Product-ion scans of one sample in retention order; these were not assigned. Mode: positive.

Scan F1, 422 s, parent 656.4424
653.966:999 653.460:792 656.440:788 365.138:442 654.462:438 133.086:354 311.250:255 639.432:183 387.234:167 469.323:167 644.940:167 339.120:155 647.436:151 653.318:151 366.140:143 653.770:139 311.757:123 259.169:119 575.415:119 433.260:115 329.325:111 435.307:111 466.397:111 645.449:111 166.088:107 223.146:103 463.326:103 244.112:100

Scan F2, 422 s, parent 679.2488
365.135:999 337.102:659 366.139:292 367.141:112 338.106:95 677.351:83 677.421:79 127.075:77 386.230:66 507.358:66 107.083:58 229.815:58 493.344:58 283.168:52 524.376:52 643.446:52 663.453:52 334.232:50 510.308:50 565.767:50 596.345:50 675.398:50 185.127:48 381.101:48 143.071:46 293.280:46 319.190:46 323.172:46

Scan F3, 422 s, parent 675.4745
365.133:999 337.103:392 675.477:163 163.075:138 338.098:76 315.113:58 470.360:58 227.119:51 655.454:51 449.238:47 105.029:45 294.217:45 333.208:45 625.433:45 664.817:45 99.077:44 133.084:44 327.132:44 349.234:44 385.308:44 508.294:44 546.308:44 673.589:44 434.270:42 488.345:42 537.210:42 548.257:42 633.899:42

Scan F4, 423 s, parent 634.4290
631.446:999 634.427:898 631.949:619 632.451:445 337.102:416 631.241:304 632.245:246 377.216:203 177.114:163 410.126:163 513.374:156 622.926:137 623.940:137 365.130:130 625.919:130 338.107:127 623.436:116 365.199:109 232.136:105 133.088:98 167.989:98 553.378:98 109.061:94 274.171:94 317.170:94 366.134:94 374.270:90 391.204:90

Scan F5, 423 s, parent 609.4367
531.383:999 609.434:619 163.074:371 395.364:286 526.435:282 532.392:251 221.115:147 396.365:128 527.434:120 600.926:103 177.110:86 133.083:80 222.123:75 370.145:74 105.033:72 607.422:65 164.074:62 397.367:62 194.139:60 312.256:58 533.391:58 509.409:56 606.381:51 217.190:43 250.166:43 291.200:43 528.438:43 146.103:41

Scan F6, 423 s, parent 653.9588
337.104:999 365.133:481 338.107:299 366.144:253 575.413:235 483.366:213 571.467:146 652.454:143 299.255:137 651.471:110 311.257:104 576.414:104 451.309:94 355.279:91 650.362:91 651.298:88 251.164:85 364.883:85 653.958:85 651.342:82 287.187:79 293.178:79 651.414:79 503.321:76 99.095:73 260.211:73 273.168:73 313.346:73

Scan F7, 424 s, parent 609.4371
531.385:999 609.437:912 395.366:812 532.388:362 163.075:313 396.367:239 221.115:225 526.428:149 105.030:128 447.379:128 411.368:121 527.428:116 158.994:111 365.134:109 509.404:104 600.924:95 164.075:90 397.372:90 144.089:83 606.397:81 393.352:78 607.427:78 528.442:76 247.169:73 607.381:73 177.113:71 295.185:71 124.079:69

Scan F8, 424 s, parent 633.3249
633.325:999 630.234:602 631.244:291 631.419:171 553.428:166 513.376:156 514.381:132 622.929:123 337.100:106 443.357:84 622.967:82 142.938:77 629.244:77 630.315:75 476.294:70 105.031:67 603.899:67 105.070:65 395.225:65 191.112:63 329.296:63 259.150:60 313.212:60 335.194:60 503.268:60 241.099:58 287.096:58 317.218:58

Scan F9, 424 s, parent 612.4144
531.387:999 612.417:501 395.364:439 609.940:429 609.433:308 396.369:213 610.438:211 532.390:203 337.103:180 495.351:108 213.166:98 448.380:98 365.130:87 412.363:87 281.185:82 533.391:82 159.118:77 295.184:77 325.196:77 411.356:74 600.918:74 230.156:69 188.150:67 225.152:67 413.931:67 502.809:67 155.070:64 235.235:64

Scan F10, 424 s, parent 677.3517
677.350:999 365.134:949 337.102:408 557.402:268 366.137:176 239.085:73 309.123:68 338.106:68 558.402:65 111.078:64 142.932:53 559.397:52 469.336:50 577.419:50 363.253:49 597.454:47 627.431:46 631.387:46 283.111:43 294.698:43 575.398:41 140.081:39 419.198:39 657.453:39 131.080:37 221.134:37 226.111:37 331.170:37

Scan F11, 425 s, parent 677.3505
677.348:999 365.135:654 337.102:507 557.399:306 366.142:154 338.105:93 675.452:84 558.397:74 576.417:65 193.052:62 309.124:59 243.117:58 142.939:55 239.086:52 598.418:51 355.215:48 675.406:48 553.367:46 367.138:42 351.750:41 149.103:39 159.124:39 221.135:39 295.217:39 565.280:39 309.186:38 577.412:38 203.181:36

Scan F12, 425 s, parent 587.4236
587.422:999 578.909:136 581.381:110 579.412:102 133.085:98 579.910:86 541.330:81 553.356:81 411.358:79 585.395:76 584.460:72 215.170:67 579.960:64 267.057:60 463.281:60 549.426:60 135.084:57 144.072:57 213.119:57 338.107:57 435.182:57 464.780:57 481.795:57 484.285:57 295.196:55 367.135:55 440.323:55 546.284:55

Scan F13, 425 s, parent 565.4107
565.410:999 556.894:181 557.399:166 133.084:91 559.878:62 325.196:51 563.389:44 461.265:43 557.895:41 289.154:39 563.328:39 559.375:38 177.110:35 102.063:31 308.225:30 262.102:29 127.150:28 295.685:28 459.792:28 144.072:27 354.260:27 381.715:27 125.059:26 231.125:26 470.774:26 121.102:25 208.105:25 309.214:25

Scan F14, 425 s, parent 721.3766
721.378:999 601.426:243 602.434:160 620.436:80 621.450:77 719.425:75 717.488:73 718.465:68 719.475:63 197.134:60 309.117:58 283.108:53 603.437:53 201.185:52 261.110:48 641.482:48 448.277:47 520.731:47 229.109:45 557.412:45 265.100:43 391.243:43 445.252:43 522.352:43 421.215:42 377.253:40 405.216:40 408.316:40

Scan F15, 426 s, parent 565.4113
565.410:999 556.898:172 557.394:104 559.874:97 563.367:76 133.087:71 124.081:69 519.836:68 469.354:62 557.899:61 517.358:56 559.371:51 361.708:45 251.119:41 519.329:41 549.370:40 514.858:38 556.823:38 289.150:37 458.792:37 522.234:37 560.347:37 428.333:35 219.105:34 285.269:34 519.498:34 534.886:34 537.878:34

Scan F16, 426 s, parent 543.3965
543.396:999 534.882:328 535.387:189 537.365:133 133.084:131 537.857:103 177.111:94 535.884:77 102.066:55 536.391:45 538.365:36 486.328:32 493.256:31 500.378:31 526.392:31 527.387:31 399.271:30 492.360:28 495.342:28 515.852:28 519.027:28 135.121:27 342.699:27 509.383:27 536.352:27 486.835:26 155.095:25 178.112:25

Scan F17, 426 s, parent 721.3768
721.376:999 601.426:352 602.429:142 365.132:133 621.446:88 539.327:83 239.086:81 642.483:81 717.475:74 603.428:70 641.483:68 619.429:63 396.388:61 427.297:61 124.085:59 123.115:56 438.061:56 717.411:56 163.071:54 201.120:54 221.072:54 345.144:54 718.446:52 265.160:50 287.143:50 379.217:50 702.475:50 719.488:50

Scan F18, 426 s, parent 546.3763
543.900:999 546.376:860 543.397:746 544.400:383 535.386:348 534.884:295 537.860:260 535.888:166 133.085:159 177.109:141 537.365:139 536.379:128 124.077:81 347.313:71 538.362:70 543.500:68 221.136:66 337.099:65 436.779:65 463.246:58 197.223:55 422.238:53 467.348:53 421.238:51 528.392:51 254.133:50 308.232:50 450.273:50

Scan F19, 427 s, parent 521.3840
521.384:999 512.871:479 513.370:252 515.347:177 133.085:118 515.851:89 513.872:82 519.327:51 177.111:37 514.375:34 406.248:33 417.746:32 472.821:32 516.347:31 131.067:30 417.240:30 286.284:26 102.068:26 504.864:26 519.369:24 413.285:23 491.368:23 124.083:22 515.739:22 252.165:22 361.296:22 469.873:22

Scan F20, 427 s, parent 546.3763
543.395:999 546.374:810 543.898:760 534.883:580 544.398:552 537.359:437 535.384:345 337.102:327 107.085:239 536.394:193 537.860:193 527.368:170 526.382:166 535.890:166 133.085:161 245.130:161 526.999:161 315.267:152 105.031:147 217.146:133 494.467:133 419.225:129 151.110:115 211.133:115 420.245:115 109.098:110 135.123:110 166.088:110

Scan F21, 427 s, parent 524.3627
521.886:999 524.361:805 521.384:623 513.371:460 512.869:438 515.349:433 515.850:390 522.387:297 513.871:164 133.085:160 177.110:158 516.349:128 417.736:115 417.241:112 333.186:87 285.273:76 188.099:74 131.068:73 504.355:73 289.163:71 102.067:60 195.119:55 504.852:55 475.813:54 521.206:54

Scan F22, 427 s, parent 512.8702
512.866:999 511.334:179 133.085:172 243.151:166 406.245:156 414.761:147 510.324:147 183.099:134 285.271:124 497.376:102 309.242:99 308.218:96 377.208:93 397.242:93 470.356:93 291.695:89 141.128:86 231.188:86 333.195:86 350.729:86 415.265:86 473.328:86 109.096:83 156.178:83 252.163:83 391.275:83 511.292:83 141.163:80

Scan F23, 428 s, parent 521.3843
521.383:999 512.869:479 513.372:277 515.348:179 513.870:79 133.083:74 514.374:74 515.849:65 414.762:62 333.186:50 510.002:44 317.704:42 298.162:40 327.758:40 279.231:38 329.302:35 498.485:35 177.112:33 131.073:31 519.366:31 353.215:31 471.347:31 505.392:29 377.213:27 481.005:27 512.336:27 285.269:26 232.136:25

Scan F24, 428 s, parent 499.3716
499.370:999 490.856:581 491.357:441 493.333:320 133.085:181 493.834:144 491.859:93 492.358:90 329.307:76 221.137:57 177.109:51 384.233:43 276.157:40 309.183:38 395.225:38 483.354:38 286.279:37 298.167:37 393.747:37 261.135:36 331.168:36 451.313:36 482.847:34 285.279:33 450.816:33 480.393:33 197.223:32 481.263:31

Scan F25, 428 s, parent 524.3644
524.363:999 521.381:937 512.870:699 513.371:386 515.348:382 521.886:310 513.869:289 515.853:200 522.392:162 133.086:152 521.212:148 521.435:148 306.242:134 417.240:127 421.238:117 516.354:117 102.067:114 289.164:110 177.109:107 147.118:103 203.119:96 378.231:96 472.838:96 505.363:96 124.079:93 163.071:93 180.995:93 514.868:93

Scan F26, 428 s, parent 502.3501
502.349:999 499.368:952 499.871:765 490.858:671 491.358:639 493.335:597 493.836:442 133.085:299 500.376:209 491.859:201 221.138:109 494.839:109 333.187:90 177.109:87 285.278:83 243.150:82 494.343:78 155.099:68 392.749:68 210.112:67 393.241:66 421.191:66 254.140:62 265.163:59 199.125:56 394.293:56 492.357:56 384.737:55

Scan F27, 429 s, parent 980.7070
980.704:999 883.593:80 111.082:48 641.415:47 173.091:45 286.291:45 178.110:40 415.372:40 790.036:40 884.599:40 99.041:38 129.053:38 311.168:38 409.224:38 596.437:38 976.707:38 979.057:38 472.238:37 683.945:37 813.391:37 947.612:37 958.076:37 119.083:35 175.101:35 193.074:35 365.225:35 386.382:35 405.228:35

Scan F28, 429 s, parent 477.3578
468.846:999 477.359:679 471.321:536 469.347:516 471.826:155 133.085:129 469.844:123 362.222:89 472.323:80 370.732:77 470.353:64 373.214:56 155.097:54 298.170:47 177.114:45 329.299:42 285.276:34 371.230:34 117.089:33 210.116:33 371.732:32 221.136:31 397.247:31 373.717:30 362.718:29

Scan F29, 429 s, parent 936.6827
936.682:999 919.660:67 395.361:49 121.102:45 175.095:43 933.573:39 133.086:30 177.115:30 505.402:30 839.565:26 254.058:25 532.928:25 534.536:25 170.099:24 211.089:24 227.122:24 531.337:24 920.653:24 933.630:24 169.104:23 173.128:23 326.072:23 339.051:23 185.091:22 294.220:22 309.189:22 466.320:22 685.401:22

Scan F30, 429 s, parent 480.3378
471.321:999 480.338:808 468.842:736 471.823:475 469.343:432 477.356:406 477.858:288 133.084:250 472.320:226 478.358:222 469.846:189 373.213:151 362.228:129 102.065:124 177.111:121 232.128:121 460.830:109 221.137:90 285.280:80 210.114:77 199.125:71 308.224:68 384.230:64 105.070:63 297.226:61 305.738:61 373.710:61 127.148:60

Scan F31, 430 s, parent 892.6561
892.657:999 875.621:59 133.086:33 877.619:22 221.140:18 397.247:15 283.181:14 876.628:14 734.328:13 890.514:13 97.102:13 155.105:12 501.419:11 733.483:11 889.516:11 123.077:11 131.069:11 299.114:11 355.226:11 657.369:11 702.074:11 721.338:11 163.109:10 205.141:10 234.154:10 285.284:10 389.201:10 401.216:10

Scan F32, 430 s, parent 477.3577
477.356:999 468.843:939 469.343:868 471.823:343 471.320:319 469.850:259 133.085:187 362.738:156 221.136:147 373.209:134 370.731:115 468.893:115 232.132:112 372.279:103 177.113:100 102.069:94 351.217:91 362.219:91 363.715:91 276.154:87 296.684:87 392.239:87 460.336:87 219.119:84 330.387:84 123.040:81 305.749:81 207.099:78

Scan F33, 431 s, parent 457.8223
449.309:999 457.822:827 446.833:501 447.330:494 449.808:426 455.345:383 447.834:261 351.197:192 177.111:179 450.311:170 133.085:152 438.314:118 455.845:108 448.336:103 438.819:100 254.143:95 221.138:86 210.111:82 245.224:82 329.302:71 451.305:71 285.272:69 340.709:66 144.076:65 330.734:62 286.715:61 333.188:61 349.712:58

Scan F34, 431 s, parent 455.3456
446.831:999 449.308:854 455.343:815 447.331:752 449.811:378 447.836:346 325.284:192 133.085:177 340.210:166 254.140:156 448.339:131 340.710:126 348.720:122 351.197:119 439.351:107 243.151:105 438.323:100 349.227:94 437.343:91 276.150:89 177.112:87 437.234:87 210.116:86 105.074:79 95.085:75 221.136:72 326.295:72 329.301:68

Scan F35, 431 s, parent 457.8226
449.307:999 457.820:928 446.831:691 447.334:588 455.346:505 449.810:388 447.837:320 455.845:265 351.706:197 133.085:180 340.211:168 421.341:163 326.291:154 177.111:151 188.104:128 351.201:126 439.349:97 450.313:97 325.074:94 456.256:91 325.285:86 422.347:86 186.118:83 210.117:83 353.194:83 411.314:83 417.377:80 227.093:77

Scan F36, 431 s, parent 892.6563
892.656:999 876.624:85 875.641:62 133.086:57 221.134:46 309.186:35 159.077:33 211.136:33 295.234:33 193.121:30 731.325:29 175.095:28 177.130:28 877.652:28 155.105:27 224.145:27 430.092:27 581.409:27 666.525:27 93.033:26 252.991:26 275.199:26 411.270:26 485.257:26 843.588:26 143.114:25 147.078:25 173.128:25

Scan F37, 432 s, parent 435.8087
427.296:999 435.808:378 427.796:344 329.184:277 425.318:277 424.817:251 417.334:250 232.130:130 177.112:127 425.821:118 133.084:107 329.680:105 428.297:105 418.331:93 210.113:89 416.804:89 428.801:87 254.140:84 318.697:84 131.068:80 399.320:78 433.331:77 262.132:73 221.137:71 285.279:68 318.197:68 276.151:59 95.088:54

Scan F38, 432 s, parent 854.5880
854.589:999 851.636:152 850.629:146 833.615:32 852.629:32 365.133:27 852.530:26 111.080:24 198.129:24 591.432:24 255.127:23 388.257:23 175.095:22 239.161:22 247.094:22 301.060:22 420.241:22 155.080:21 178.168:21 241.244:21 272.140:21 291.149:21 375.217:21 625.299:21 727.545:21 808.856:21 211.089:20 218.105:20

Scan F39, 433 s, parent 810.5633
810.563:999 806.609:127 807.609:56 107.086:21 483.245:19 131.068:17 141.112:17 538.640:17 789.572:16 807.495:16 662.492:15 484.335:15 111.042:14 195.143:14 199.079:14 506.337:14 135.079:14 463.311:14 639.895:14 752.292:14 222.140:13 286.281:13 350.252:13 413.216:13 437.221:13 477.319:13 507.339:13 735.601:13

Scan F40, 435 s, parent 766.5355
766.535:999 763.592:180 762.583:161 449.304:75 763.506:65 745.539:55 452.543:53 764.557:50 450.304:48 593.911:46 763.458:46 764.303:46 764.473:46 296.202:44 210.129:43 227.135:41 641.380:41 105.029:39 131.084:39 397.240:39 461.345:39 573.326:39 125.057:38 142.926:38 329.134:38 95.048:36 263.209:36 269.108:36

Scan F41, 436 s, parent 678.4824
678.482:999 365.134:475 337.103:291 313.275:104 366.140:91 338.106:70 675.531:57 674.536:56 467.368:54 229.146:45 485.383:31 109.101:27 367.139:26 95.089:24 468.372:24 647.421:24 193.121:23 658.496:22 421.322:21 277.181:20 475.895:20 243.091:18 339.102:18 437.362:18 675.447:18 676.359:18 142.060:18 161.137:18

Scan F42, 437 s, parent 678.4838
678.482:999 365.137:612 337.104:426 366.143:116 313.274:87 229.142:86 675.529:78 338.107:60 230.147:51 467.374:51 657.504:45 468.375:40 674.534:37 658.503:32 211.153:30 367.138:29 163.076:28 661.535:28 161.134:27 337.204:27 84.983:26 280.954:26 341.166:26 485.388:26 98.106:24 131.082:24 153.098:24 263.089:24

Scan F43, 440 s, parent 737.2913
737.291:999 250.085:179 232.073:159 379.235:157 735.487:152 204.078:113 251.086:94 373.801:68 384.201:68 734.498:68 734.464:63 228.049:60 305.259:58 398.199:58 563.231:58 227.108:55 383.235:55 440.370:55 97.067:53 229.141:53 241.139:53 319.112:53 375.297:53 376.312:53 383.192:53 421.277:53 493.844:53 557.363:53

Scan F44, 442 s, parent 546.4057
546.403:999 543.367:458 209.110:247 193.157:238 267.067:229 243.125:220 255.175:211 526.425:211 305.127:202 509.246:202 155.087:192 339.164:192 458.352:192 509.985:192 121.100:183 141.112:183 229.141:183 333.190:183 337.201:183 447.773:183 338.246:174 383.243:174 397.208:174 448.328:174 482.127:174 493.314:174 544.375:174 199.145:128

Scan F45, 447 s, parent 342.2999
163.075:999 105.032:648 164.079:229 325.272:132 327.277:116 106.033:113 267.267:93 165.157:87 223.217:87 227.167:81 279.264:81 160.076:74 307.144:74 282.158:71 183.195:68 268.269:68 289.171:68 295.306:68 109.065:64 209.075:64 309.217:64 183.138:61 191.134:61 205.161:61 263.228:61 265.060:61 287.271:61 301.140:58

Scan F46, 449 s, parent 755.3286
365.135:999 366.137:340 105.072:134 753.503:123 136.117:78 329.264:75 575.312:73 752.494:73 253.054:70 447.230:70 339.186:67 363.282:67 522.234:67 299.138:64 605.449:64 145.023:61 309.147:61 311.266:61 319.183:61 333.912:61 533.296:61 703.434:61 710.390:61 171.135:59 251.043:59 261.100:59 337.292:59 614.809:59

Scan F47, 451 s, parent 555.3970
309.277:999 555.397:859 549.359:178 553.275:153 310.284:146 473.320:130 547.383:127 211.134:115 546.887:99 547.891:89 549.857:89 295.231:86 392.704:86 533.778:86 547.940:86 550.362:83 553.325:83 549.711:80 371.096:76 457.280:76 511.238:76 163.111:73 271.232:73 538.419:73 538.510:73 541.374:73 553.824:73 133.085:70

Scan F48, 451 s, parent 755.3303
365.135:999 366.139:221 367.134:146 383.017:87 284.263:74 719.502:72 251.047:64 703.466:64 252.069:62 407.810:57 426.758:55 697.357:55 749.491:55 283.272:53 333.139:53 391.204:53 149.103:51 210.143:51 291.261:51 493.835:51 117.091:49 252.047:49 339.105:49 344.168:49 357.271:49 736.658:49 125.090:47 475.388:47

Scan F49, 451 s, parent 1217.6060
1217.608:999 1214.647:97 1213.650:71 273.165:68 641.302:61 377.200:48 799.384:44 129.053:39 202.116:36 945.443:36 105.033:36 895.495:36 255.161:35 695.360:35 745.352:35 842.415:35 1095.566:35 401.213:33 177.092:31 178.092:31 201.109:30 399.180:30 696.367:30 603.315:27 802.411:27 1214.723:27 1212.658:26 999.496:26

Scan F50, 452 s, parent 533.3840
309.276:999 533.383:551 524.868:420 457.347:404 525.367:337 527.845:309 525.880:262 527.350:262 452.397:206 531.343:206 310.285:190 141.114:147 313.273:143 511.016:143 435.366:131 526.374:131 239.232:115 257.250:115 267.054:111 93.070:99 135.991:99 139.071:95 251.129:95 261.097:95 189.040:91 315.203:91 320.171:91 488.257:91

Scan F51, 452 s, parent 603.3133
603.313:999 365.133:173 203.014:155 585.421:123 601.360:123 499.352:115 133.088:105 287.146:97 291.195:97 484.366:97 117.056:90 377.211:90 397.287:90 245.141:87 282.145:87 392.277:83 396.174:83 466.767:83 586.494:83 142.938:79 186.968:79 293.169:79 299.137:79 440.382:79 478.336:79 178.091:76 196.802:76 243.147:76

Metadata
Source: Homo sapiens
Mass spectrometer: maXis
Study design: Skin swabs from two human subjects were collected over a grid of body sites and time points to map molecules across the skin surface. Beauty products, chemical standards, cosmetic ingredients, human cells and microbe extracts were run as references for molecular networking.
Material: skin swab
Title: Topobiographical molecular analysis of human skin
